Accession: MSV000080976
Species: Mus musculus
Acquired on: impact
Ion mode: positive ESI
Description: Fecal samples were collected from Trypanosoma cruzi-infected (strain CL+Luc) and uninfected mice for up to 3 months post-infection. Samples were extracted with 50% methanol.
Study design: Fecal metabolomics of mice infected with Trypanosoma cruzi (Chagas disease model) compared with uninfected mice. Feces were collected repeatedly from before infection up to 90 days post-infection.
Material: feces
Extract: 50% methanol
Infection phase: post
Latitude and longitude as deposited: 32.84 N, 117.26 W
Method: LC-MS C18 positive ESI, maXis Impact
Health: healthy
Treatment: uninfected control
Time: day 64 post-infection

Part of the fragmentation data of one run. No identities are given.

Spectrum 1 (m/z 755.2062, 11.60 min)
{706.4859, 999} {706.8214, 824} {706.1524, 642} {453.2963, 426} {707.1611, 320} {424.2803, 318} {467.3078, 312} {540.3536, 303} {737.4966, 295} {482.3178, 268} {511.3367, 262} {395.2532, 246} {447.2953, 219} {621.4131, 214} {117.0937, 211} {709.4661, 199} {361.2209, 191}

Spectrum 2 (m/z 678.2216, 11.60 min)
{674.7014, 999} {674.9476, 747} {675.1964, 427} {675.4570, 372} {676.4620, 338} {674.4433, 325} {389.2466, 317} {635.4119, 234} {663.9313, 229} {438.2933, 211} {491.3123, 203} {674.5012, 203} {675.8160, 203}

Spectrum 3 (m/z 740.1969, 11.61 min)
{721.1627, 999} {720.8305, 738} {721.4954, 342} {736.4980, 307} {721.8291, 255} {737.5023, 246} {132.1053, 243} {86.1023, 238} {736.9982, 190} {438.2886, 181} {117.0950, 169} {679.4654, 158} {389.2548, 157} {186.1288, 147} {380.2448, 144} {467.3123, 142} {700.2240, 128} {706.4832, 120}

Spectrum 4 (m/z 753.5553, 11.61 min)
{706.4869, 999} {706.1516, 934} {706.8182, 885} {750.5108, 370} {453.2933, 267} {750.1873, 253} {447.2936, 252} {707.1515, 251} {737.5033, 251} {395.2534, 243} {438.2908, 239} {482.3110, 227} {496.3308, 220} {424.2704, 217} {511.3334, 210} {750.8369, 195} {525.3541, 185} {621.4160, 175}

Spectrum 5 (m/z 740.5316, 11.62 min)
{720.8262, 999} {721.1573, 929} {721.4929, 653} {132.1067, 456} {736.9895, 451} {737.2413, 428} {737.4965, 418} {721.8337, 395} {679.4642, 360} {389.2516, 328} {438.2904, 312} {489.3222, 303} {460.2946, 281} {738.5048, 277} {722.4756, 265} {518.3437, 239} {380.2484, 220} {447.2871, 211}

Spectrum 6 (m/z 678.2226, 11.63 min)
{674.9489, 999} {674.6966, 806} {675.1970, 406} {526.3439, 363} {675.4409, 326} {381.2372, 285} {676.4858, 282} {663.7018, 270} {446.2911, 257} {504.3314, 254} {453.2950, 251} {555.3644, 251} {197.1174, 248} {331.1914, 242} {431.2793, 242} {663.9551, 242}

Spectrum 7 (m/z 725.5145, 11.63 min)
{706.1501, 999} {706.4864, 982} {706.8197, 612} {707.1543, 322} {721.8290, 294} {722.1598, 168} {722.4852, 140} {722.2280, 88} {707.4925, 75} {721.4901, 63} {722.7346, 62} {721.9739, 55} {706.3955, 31} {706.6909, 29} {467.3143, 28} {722.8319, 24} {409.2740, 24} {711.7166, 23}

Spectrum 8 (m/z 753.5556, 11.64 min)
{706.4868, 999} {706.1506, 486} {706.8204, 481} {117.0953, 285} {467.3086, 274} {482.3150, 194} {540.3554, 183} {438.2905, 177} {496.3292, 175} {424.2750, 171} {505.3314, 159} {460.3073, 156} {447.2941, 154} {750.1760, 154} {750.8431, 150} {380.2469, 148} {175.1399, 145} {361.2217, 141}

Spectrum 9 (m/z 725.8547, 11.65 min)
{706.4848, 999} {706.1509, 868} {706.8211, 562} {707.1561, 240} {707.4827, 97} {722.1664, 92} {722.4825, 86} {722.2272, 84} {722.7301, 50} {722.9826, 38} {438.2904, 33} {724.2463, 31} {409.2654, 27} {707.8249, 25} {711.4752, 25} {711.2198, 24} {389.2451, 24} {186.1245, 22}

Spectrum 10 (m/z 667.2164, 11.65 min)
{664.1959, 999} {663.6917, 995} {663.9417, 860} {664.4288, 511} {652.4308, 300} {663.4275, 299} {226.9499, 223} {665.4356, 193} {409.2511, 175} {511.3202, 150} {158.9669, 148} {652.6738, 148} {176.0702, 145}

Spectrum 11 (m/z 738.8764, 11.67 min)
{736.7373, 999} {736.4883, 653} {736.9913, 605} {737.2375, 495} {735.5002, 374} {735.8295, 347} {736.1690, 331} {447.2897, 257} {438.2895, 241} {518.3502, 222} {496.3283, 217} {489.3259, 209} {720.8226, 209} {402.2560, 192} {621.4130, 184} {736.8414, 179} {409.7664, 157} {409.2719, 154}

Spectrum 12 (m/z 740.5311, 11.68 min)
{737.4960, 999} {431.2830, 696} {409.2697, 680} {736.7400, 677} {736.9943, 671} {721.1606, 570} {460.3000, 520} {175.1345, 490} {438.7955, 487} {467.3158, 482} {621.4199, 460} {737.2450, 457} {438.2987, 449} {489.8277, 427} {186.1269, 419} {723.4966, 413} {489.3268, 405} {402.2633, 402}

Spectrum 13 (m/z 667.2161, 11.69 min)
{664.1965, 999} {664.4468, 887} {663.6870, 707} {613.4056, 547} {663.9302, 543} {176.0727, 539} {226.9538, 459} {410.2577, 459} {90.9814, 447} {540.3597, 440} {663.7779, 403} {519.3294, 364} {652.6902, 356} {665.4335, 356} {475.3085, 332} {591.3846, 324} {496.3353, 312} {511.8344, 308}

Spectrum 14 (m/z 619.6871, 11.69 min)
{617.4020, 999} {216.9206, 611}

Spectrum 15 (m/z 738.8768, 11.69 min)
{736.9918, 999} {736.7420, 727} {736.4930, 590} {737.2421, 527} {438.2912, 240} {117.0965, 224} {735.4995, 223} {489.3247, 201} {467.3127, 184} {375.2417, 180} {525.3497, 180} {735.8378, 163} {736.1712, 159} {431.2849, 158} {706.8268, 158} {447.2951, 156} {433.2792, 152} {496.3314, 144}

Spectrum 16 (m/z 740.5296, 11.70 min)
{736.9950, 999} {737.2468, 896} {737.5016, 883} {736.7460, 872} {489.3280, 692} {460.3057, 635} {438.2938, 554} {496.3353, 522} {380.2489, 507} {467.3102, 486} {402.2662, 457} {518.3449, 423} {665.4459, 398} {375.2398, 393} {547.3696, 378} {447.2968, 375} {737.7493, 374} {679.4669, 353}

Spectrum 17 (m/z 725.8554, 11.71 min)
{706.4910, 999} {706.1542, 893} {706.8231, 568} {707.1569, 194} {409.2731, 191} {467.3143, 167} {496.3327, 144} {438.2906, 138} {722.2366, 134} {679.4714, 133} {722.4953, 127} {525.8561, 124} {525.3545, 119} {438.7941, 112} {563.3853, 111} {467.8170, 105} {724.2610, 105} {380.2468, 104}

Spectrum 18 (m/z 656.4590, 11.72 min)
{653.1855, 999} {652.9395, 577} {652.6945, 345} {482.3191, 321} {654.4537, 305} {653.4506, 299} {158.9689, 296} {490.3213, 253}

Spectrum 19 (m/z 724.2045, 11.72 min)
{721.1650, 999} {706.4920, 698} {720.8283, 665} {706.1534, 653} {721.4998, 586} {438.2926, 319} {467.3111, 306} {679.4667, 260} {706.8215, 254} {554.3770, 249} {722.2330, 245} {721.8309, 235} {409.2699, 219} {525.3551, 206} {447.2953, 199} {722.4807, 194} {496.3368, 192} {722.1671, 187}

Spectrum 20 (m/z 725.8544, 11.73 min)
{706.4931, 999} {706.1584, 710} {706.8271, 531} {467.3167, 403} {409.2721, 341} {438.2933, 336} {496.3324, 326} {525.3550, 281} {505.3351, 270} {707.1627, 266} {447.2979, 258} {679.4645, 232} {117.0956, 226} {389.2567, 214} {467.8172, 214} {438.7915, 202} {380.2493, 177} {157.1076, 166}

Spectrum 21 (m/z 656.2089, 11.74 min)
{652.9401, 999} {652.6935, 934} {653.1914, 743} {216.9290, 296} {468.3021, 242} {577.3799, 242} {352.7242, 219}

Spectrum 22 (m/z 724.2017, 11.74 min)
{721.1658, 999} {467.3134, 533} {438.2958, 486} {721.4991, 485} {720.8365, 468} {706.1564, 431} {447.3001, 416} {706.4883, 416} {409.2758, 383} {389.2545, 380} {621.4193, 369} {721.8323, 355} {505.3393, 351} {380.2507, 336} {467.8156, 294} {679.4599, 294} {563.3828, 290} {583.3986, 283}

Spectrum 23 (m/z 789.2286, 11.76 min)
{740.5175, 999} {740.8376, 601} {725.4965, 539} {725.8409, 457} {740.1786, 314} {226.9521, 259} {726.1644, 240} {769.5280, 208} {533.8591, 187} {726.4921, 187} {765.5161, 182} {741.1752, 161} {785.5310, 146} {786.8748, 142} {409.2654, 139} {741.5029, 132}

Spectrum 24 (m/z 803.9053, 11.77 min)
{725.5016, 999} {725.8344, 799} {740.1738, 760} {740.5107, 653} {439.2825, 585} {740.8461, 575} {755.8613, 531} {226.9575, 517} {526.3517, 443} {726.1575, 439} {755.5239, 439} {117.0937, 434} {380.2449, 434} {547.3710, 424} {800.1908, 414} {802.0442, 385} {410.2646, 370}

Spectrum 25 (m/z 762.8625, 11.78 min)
{740.5126, 999} {740.1784, 791} {740.8458, 769} {741.1816, 498} {741.5160, 127} {759.5263, 60} {759.8582, 58} {706.4813, 56} {132.1065, 46} {760.4979, 38} {747.5020, 37} {706.8223, 36} {759.1922, 36} {760.1948, 34} {760.8550, 33} {741.8545, 32} {761.1816, 29} {706.1494, 29}

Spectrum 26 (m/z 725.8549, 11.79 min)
{438.2900, 999} {409.2691, 885} {467.3126, 882} {525.3528, 713} {496.3314, 713} {380.2491, 684} {389.2547, 656} {496.8334, 564} {554.3777, 551} {679.4615, 550} {447.2943, 540} {467.8142, 528} {621.4188, 490} {505.3329, 474} {563.3809, 457} {438.7958, 427} {409.7736, 391} {706.4872, 391}

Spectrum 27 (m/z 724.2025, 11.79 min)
{467.3104, 999} {438.2888, 696} {496.3339, 684} {409.2703, 588} {679.4644, 574} {389.2530, 538} {380.2497, 534} {525.3572, 510} {621.4211, 510} {447.2967, 492} {496.8360, 486} {554.3743, 476} {563.3764, 414} {117.0958, 380} {721.1622, 353} {505.3319, 342} {467.8141, 340} {438.7927, 333}

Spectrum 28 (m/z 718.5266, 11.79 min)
{714.9802, 999} {715.2318, 744} {496.3326, 671} {409.2710, 661} {438.2910, 654} {467.3109, 640} {447.2942, 464} {380.2477, 456} {389.2523, 399} {525.3553, 380} {554.3773, 375} {438.7923, 371} {496.8325, 363} {351.2281, 323} {409.7715, 312} {505.3391, 312} {715.4891, 309} {467.8104, 304}

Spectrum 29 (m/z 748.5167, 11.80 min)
{725.8342, 999} {725.4996, 769} {726.1685, 664} {726.5031, 350} {726.8350, 124} {727.1733, 70} {745.5001, 38} {744.8460, 29} {745.8433, 25} {725.4186, 20}

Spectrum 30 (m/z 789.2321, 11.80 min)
{740.5136, 999} {725.8353, 938} {725.5025, 877} {726.1703, 690} {740.1807, 548} {741.1841, 522} {740.8430, 509} {226.9594, 246} {725.9859, 239} {533.8571, 234} {186.1288, 227} {351.2378, 222} {740.7900, 214} {99.0846, 212} {679.4577, 207} {726.8450, 200} {591.3917, 190} {769.8719, 190}

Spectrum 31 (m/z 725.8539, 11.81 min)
{438.2917, 999} {467.3100, 978} {447.2928, 854} {409.2701, 756} {496.3329, 708} {679.4600, 696} {389.2530, 662} {525.3514, 581} {563.3740, 552} {621.4192, 522} {380.2469, 514} {554.3753, 507} {117.0953, 503} {496.8356, 494} {467.8141, 493} {505.3340, 492} {438.7883, 437} {583.3948, 418}

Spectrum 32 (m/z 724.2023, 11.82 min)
{467.3129, 999} {409.2709, 998} {438.2922, 931} {679.4588, 807} {525.3529, 784} {496.3327, 762} {389.2526, 693} {438.7904, 680} {447.2953, 653} {380.2496, 617} {621.4167, 614} {505.3358, 588} {409.7739, 518} {563.3759, 518} {117.0939, 499} {583.3940, 497} {467.8127, 489} {496.8284, 461}

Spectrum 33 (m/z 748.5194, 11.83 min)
{725.8343, 999} {725.5003, 911} {726.1689, 710} {726.5022, 354} {726.8351, 159} {727.1780, 33} {744.8443, 30} {745.8313, 28} {745.5065, 25} {745.1935, 22} {725.7162, 21} {725.9385, 21}

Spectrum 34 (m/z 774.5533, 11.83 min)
{725.8311, 999} {725.5015, 857} {726.1685, 510} {726.5044, 330} {438.2948, 137} {754.8638, 134} {525.3556, 133} {771.8710, 101} {755.1826, 101} {511.3346, 89} {186.1308, 86} {726.8339, 79} {725.7406, 76} {773.0200, 75} {496.3246, 74} {525.8525, 74} {447.2894, 73} {157.1022, 72}

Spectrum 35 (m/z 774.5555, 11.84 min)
{725.8331, 999} {725.4975, 661} {726.1689, 511} {726.5078, 325} {755.1904, 120} {726.8376, 89} {771.5320, 86} {468.3172, 82} {467.3109, 75} {505.3349, 75} {447.2964, 69} {540.3525, 65} {563.3823, 65} {772.1943, 64} {511.8456, 63} {409.2685, 62} {583.4019, 59} {540.8601, 57}

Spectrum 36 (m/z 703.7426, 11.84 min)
{700.2215, 999} {700.9717, 840} {689.2097, 788} {689.4623, 733} {700.7112, 665} {700.4735, 574} {702.1467, 529} {701.8113, 522} {226.9550, 503} {667.2039, 487} {688.9616, 405} {701.4573, 295} {667.4404, 289} {490.3175, 260}

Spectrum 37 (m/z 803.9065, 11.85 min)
{725.4925, 999} {725.8349, 645} {726.1670, 528} {226.9542, 471} {726.5037, 333} {789.5413, 278} {774.5314, 269} {788.8798, 216} {439.2833, 207} {789.2040, 207} {740.1696, 204} {438.2874, 202} {740.8370, 200} {497.3129, 181} {795.5481, 181} {774.1851, 179}

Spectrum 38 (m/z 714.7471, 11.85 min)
{438.2900, 999} {409.2687, 871} {467.3104, 780} {496.3294, 622} {389.2528, 526} {447.2918, 523} {525.3525, 484} {351.2271, 465} {438.7950, 427} {554.3732, 426} {380.2447, 404} {175.1348, 359} {117.0960, 323} {621.4191, 319} {505.3357, 315} {409.7724, 310} {467.8129, 284} {525.8558, 269}

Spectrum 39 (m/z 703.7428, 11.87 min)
{700.4681, 999} {700.2187, 801} {226.9552, 714} {667.1901, 706} {667.4489, 632} {702.1478, 619} {700.9753, 524} {701.8113, 504} {688.9567, 471} {701.4680, 392} {700.7333, 355} {635.4177, 347}

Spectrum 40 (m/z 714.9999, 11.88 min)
{467.3105, 999} {409.2696, 691} {496.3332, 615} {380.2461, 583} {438.2856, 539} {447.2924, 479} {438.7919, 416} {389.2536, 360} {351.2258, 353} {467.8123, 352} {175.1353, 344} {525.8525, 343} {583.3939, 326} {554.3729, 323} {496.8333, 308} {371.2426, 295} {313.1993, 275} {554.8787, 266}

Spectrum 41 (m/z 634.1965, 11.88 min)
{226.9551, 999} {630.6618, 785} {631.1691, 571} {631.4193, 423} {163.0015, 388}

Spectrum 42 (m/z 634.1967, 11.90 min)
{226.9537, 999} {631.4399, 500} {90.9833, 416} {631.1703, 416} {158.9686, 341} {632.4385, 337} {630.6642, 295}

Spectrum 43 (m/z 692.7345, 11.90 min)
{689.2066, 999} {689.4598, 793} {678.4533, 431} {689.9661, 355} {678.1945, 334} {689.7159, 243} {678.7106, 241} {216.9306, 232} {655.9394, 211} {677.9566, 190} {691.1333, 178} {90.9798, 176} {511.8380, 176}

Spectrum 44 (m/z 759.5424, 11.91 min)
{740.1768, 999} {740.5037, 874} {740.8434, 606} {86.1017, 230} {755.8568, 228} {741.1740, 214} {132.1066, 183} {741.5208, 173} {447.2976, 163} {389.2531, 153} {714.7313, 149} {117.0923, 144} {518.3419, 111} {489.3262, 106} {409.2694, 105} {467.3077, 105} {757.5104, 98} {409.7705, 96}

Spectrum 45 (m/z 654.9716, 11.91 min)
{489.3211, 999} {158.9675, 929} {226.9514, 873} {438.2819, 845} {621.4036, 726} {409.2665, 678} {216.9203, 594} {534.3285, 566} {418.2558, 559} {186.1243, 545}

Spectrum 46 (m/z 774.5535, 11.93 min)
{726.1644, 999} {725.8353, 958} {725.5007, 946} {726.5032, 438} {453.2964, 255} {438.2915, 229} {540.3539, 216} {726.8324, 209} {482.8205, 191} {482.3115, 189} {409.2738, 184} {679.4608, 175} {389.2514, 172} {569.3796, 166} {460.2985, 154} {772.5478, 146} {419.2680, 145} {505.3426, 139}

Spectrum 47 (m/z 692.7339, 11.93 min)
{689.2162, 999} {226.9536, 639} {689.4619, 561} {677.9520, 464} {678.2100, 412} {689.7052, 394} {689.9649, 394} {446.2956, 368} {678.4538, 363} {681.9492, 308} {688.9561, 277} {482.3212, 217} {468.2967, 211}

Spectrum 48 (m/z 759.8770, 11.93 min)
{740.5103, 999} {740.1786, 616} {740.8496, 399} {226.9542, 196} {741.1738, 167} {438.2879, 161} {725.5004, 147} {621.4198, 143} {489.3244, 140} {737.5023, 136} {118.0922, 128} {389.2552, 128} {373.2372, 123} {725.8433, 123} {496.8338, 121} {525.3582, 121} {132.1048, 120} {757.5200, 116}

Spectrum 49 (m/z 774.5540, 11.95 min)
{725.8375, 999} {726.1707, 925} {725.5003, 855} {726.5113, 468} {773.0211, 437} {438.2903, 356} {447.2928, 278} {453.3010, 257} {424.2791, 246} {482.3164, 232} {511.3379, 197} {621.4212, 196} {496.3406, 171} {547.3699, 164} {540.8707, 160} {505.3358, 155} {467.3097, 150} {767.5300, 150}

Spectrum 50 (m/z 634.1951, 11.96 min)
{226.9577, 999} {158.9680, 376} {475.3131, 221}

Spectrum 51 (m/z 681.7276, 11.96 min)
{678.2092, 999} {678.4589, 997} {679.4565, 707} {678.7126, 688} {678.9663, 651} {677.9500, 264} {667.4548, 249} {667.2079, 247} {598.3885, 177} {526.3427, 169}

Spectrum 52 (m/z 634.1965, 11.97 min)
{226.9562, 999} {632.4528, 707} {158.9705, 440} {630.9381, 389} {438.2927, 386} {630.6946, 245} {409.2774, 239}

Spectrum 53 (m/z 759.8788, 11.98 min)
{740.5153, 999} {740.1816, 969} {467.3117, 946} {431.2854, 670} {460.3067, 636} {547.3707, 594} {518.3452, 579} {132.1049, 571} {489.3308, 526} {389.2566, 519} {744.8552, 503} {157.1266, 439} {402.2674, 432} {554.3702, 424} {447.2974, 420} {621.4211, 420} {526.3574, 412} {226.9570, 409}

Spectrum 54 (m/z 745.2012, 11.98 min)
{725.8406, 999} {725.5059, 740} {726.1759, 653} {726.5056, 228} {726.8419, 101} {725.7374, 69} {741.5121, 45} {525.3583, 45} {703.7272, 40} {725.9977, 38} {409.2724, 34} {380.2528, 29} {741.8381, 28} {467.3145, 27} {742.1959, 25} {737.5015, 24} {409.7742, 24} {389.2611, 23}

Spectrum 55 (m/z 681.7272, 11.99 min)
{678.2069, 999} {678.4609, 896} {678.7112, 552} {679.4700, 488} {666.9622, 461} {226.9535, 406} {667.1996, 353} {679.2053, 293} {533.3603, 262} {562.3735, 209} {359.2324, 204} {503.3305, 202} {667.4636, 199} {504.3253, 192} {680.1354, 192} {446.2871, 190} {644.9357, 190} {645.1879, 190}

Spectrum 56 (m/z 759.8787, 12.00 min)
{489.3258, 999} {460.3062, 923} {740.8566, 913} {740.1806, 895} {576.3890, 852} {447.2949, 809} {740.2471, 809} {496.8398, 804} {438.2932, 799} {496.3319, 785} {244.1697, 780} {554.3708, 761} {491.3254, 747} {745.1874, 733} {409.7727, 718} {438.7979, 709} {431.2837, 680} {489.8308, 671}

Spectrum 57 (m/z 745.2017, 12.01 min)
{725.8392, 999} {725.5028, 988} {726.1729, 661} {726.5099, 314} {726.8434, 119} {725.7286, 82} {737.5094, 73} {467.3138, 70} {525.3493, 61} {409.2712, 56} {703.9763, 56} {726.0063, 50} {741.5167, 46} {175.1366, 46} {743.0143, 46} {438.2885, 43} {554.8878, 40} {703.7244, 40}

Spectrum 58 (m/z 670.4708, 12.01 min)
{667.4526, 999} {666.9481, 716} {667.2055, 697} {667.7064, 573} {656.1885, 237} {667.9527, 228} {668.2007, 218} {656.4531, 188} {668.4586, 161} {656.7028, 149} {668.1348, 140} {226.9583, 134} {667.8087, 130} {655.9332, 128} {176.0720, 127} {170.0336, 99} {158.9672, 87} {569.8829, 86}

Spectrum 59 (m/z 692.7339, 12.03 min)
{226.9574, 999} {216.9260, 713} {681.4666, 611} {681.7106, 524} {690.4887, 514} {689.1992, 441} {267.1858, 436} {689.7020, 422} {166.0968, 417} {438.2923, 417} {519.3343, 403} {689.5273, 403} {682.2067, 393} {409.7729, 388} {424.2799, 388} {540.8517, 369}

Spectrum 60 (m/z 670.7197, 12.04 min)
{667.2028, 999} {667.4539, 830} {667.7018, 716} {655.9423, 389} {656.1966, 365} {667.9517, 295} {667.8022, 281} {668.2086, 264} {497.3344, 222} {656.6956, 194} {656.4329, 192} {668.1271, 189} {226.9561, 152} {381.2397, 148} {591.4119, 138} {667.1281, 136} {157.1244, 135} {323.1943, 135}

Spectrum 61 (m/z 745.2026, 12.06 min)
{725.4991, 999} {725.8317, 967} {726.1661, 528} {409.2695, 272} {679.4590, 229} {726.4965, 228} {496.3316, 225} {438.2897, 220} {467.3117, 206} {737.4975, 191} {380.2498, 189} {621.4214, 153} {438.7944, 138} {525.3535, 138} {371.2447, 126} {726.8437, 121} {738.5118, 121} {447.2956, 120}

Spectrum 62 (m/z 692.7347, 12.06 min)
{496.3330, 999} {681.7065, 735} {690.7969, 709} {656.4466, 621} {681.4612, 564} {548.3612, 512} {541.3460, 450} {689.4658, 450} {583.9037, 445} {226.9554, 419} {117.0966, 414} {360.2164, 414} {218.9200, 393}

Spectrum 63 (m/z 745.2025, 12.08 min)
{725.8344, 999} {725.4993, 888} {726.1688, 730} {409.2691, 509} {438.2931, 451} {467.3083, 450} {496.3324, 413} {726.5045, 358} {729.2380, 335} {389.2501, 320} {725.7363, 290} {525.3557, 288} {679.4622, 266} {380.2487, 249} {409.7752, 249} {621.4189, 239} {313.2043, 232} {447.2948, 232}

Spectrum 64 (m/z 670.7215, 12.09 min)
{667.2038, 999} {667.4490, 893} {667.7974, 459} {656.4431, 308} {374.2424, 292} {668.2097, 272} {667.9503, 246} {410.2589, 241} {667.7175, 237} {613.3987, 222} {668.1339, 210} {439.2903, 198} {655.9335, 198} {388.2534, 191} {540.3732, 191} {634.1843, 186}

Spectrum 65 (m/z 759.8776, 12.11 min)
{744.8470, 999} {745.1812, 999} {740.4910, 888} {740.2491, 811} {489.3281, 782} {431.2830, 701} {496.3361, 679} {467.3139, 663} {447.2981, 564} {409.2685, 536} {460.3001, 536} {117.0953, 524} {467.8172, 508} {380.2466, 487} {665.4461, 481} {438.2869, 475} {739.9972, 467}

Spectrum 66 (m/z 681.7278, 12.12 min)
{679.4651, 999} {670.4597, 535} {678.4620, 478} {670.7015, 454} {670.9537, 454} {678.2158, 435} {226.9554, 333} {446.2965, 287} {490.3171, 258} {650.4301, 253} {158.9681, 250} {584.3721, 226} {643.4184, 223} {373.2322, 220} {671.2145, 218} {389.2548, 215} {456.2929, 210} {607.4072, 210}

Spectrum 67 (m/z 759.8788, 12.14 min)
{740.2465, 999} {740.4953, 877} {744.8452, 760} {745.1782, 743} {740.7513, 620} {489.3222, 603} {409.2738, 571} {745.5191, 512} {460.3029, 474} {467.3107, 415} {739.9949, 414} {438.2903, 393} {496.3394, 388} {467.8107, 380}

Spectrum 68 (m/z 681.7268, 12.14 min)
{679.4584, 999} {216.9261, 432} {158.9664, 388} {678.4588, 371} {670.4515, 312} {226.9556, 296} {90.9818, 271} {175.1367, 258} {496.3296, 222} {678.7037, 215} {678.1417, 199}

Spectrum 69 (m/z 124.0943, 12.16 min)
{124.0907, 999} {122.1000, 616} {83.0652, 236} {121.0927, 161} {107.0738, 110} {79.0601, 96} {106.0687, 91} {105.0484, 76} {120.0857, 63} {84.0683, 46} {110.0873, 31} {109.0791, 28} {64.9333, 26} {80.0558, 24} {77.0445, 23} {108.0807, 22}

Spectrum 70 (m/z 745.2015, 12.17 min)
{467.3117, 999} {409.2679, 789} {729.4868, 725} {496.3292, 686} {438.2898, 667} {505.3355, 623} {583.3934, 599} {725.8362, 569} {725.4999, 567} {525.3491, 564} {737.5034, 560}

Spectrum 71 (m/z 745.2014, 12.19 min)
{729.2438, 999} {438.2915, 786} {729.4916, 733} {467.3128, 654} {725.8331, 601} {496.3309, 543} {728.9889, 521} {737.5028, 444} {679.4620, 438} {725.5026, 438} {409.2679, 421} {447.2928, 409} {563.3766, 391} {525.3533, 379} {389.2534, 366} {496.8351, 364} {505.3355, 356}

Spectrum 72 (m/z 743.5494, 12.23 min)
{496.3324, 999} {467.3119, 830} {679.4604, 800} {737.5031, 767} {409.2715, 680} {740.2465, 675} {505.3343, 661} {740.4986, 648} {525.3562, 635} {525.8491, 608} {438.2932, 603} {447.2969, 603} {226.9538, 585} {583.3929, 573} {621.4201, 563} {389.2487, 551} {117.0954, 544} {175.1375, 536}

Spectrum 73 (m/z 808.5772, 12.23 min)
{226.9560, 999} {475.3028, 671} {99.0845, 633} {157.1266, 630} {467.3104, 585} {759.8575, 541} {446.2899, 500} {759.5296, 488} {380.2506, 440} {795.5565, 403} {388.2462, 376} {504.8271, 376} {447.2966, 358} {475.8094, 335} {627.4284, 332} {753.4930, 302} {496.3377, 294} {505.3282, 294}
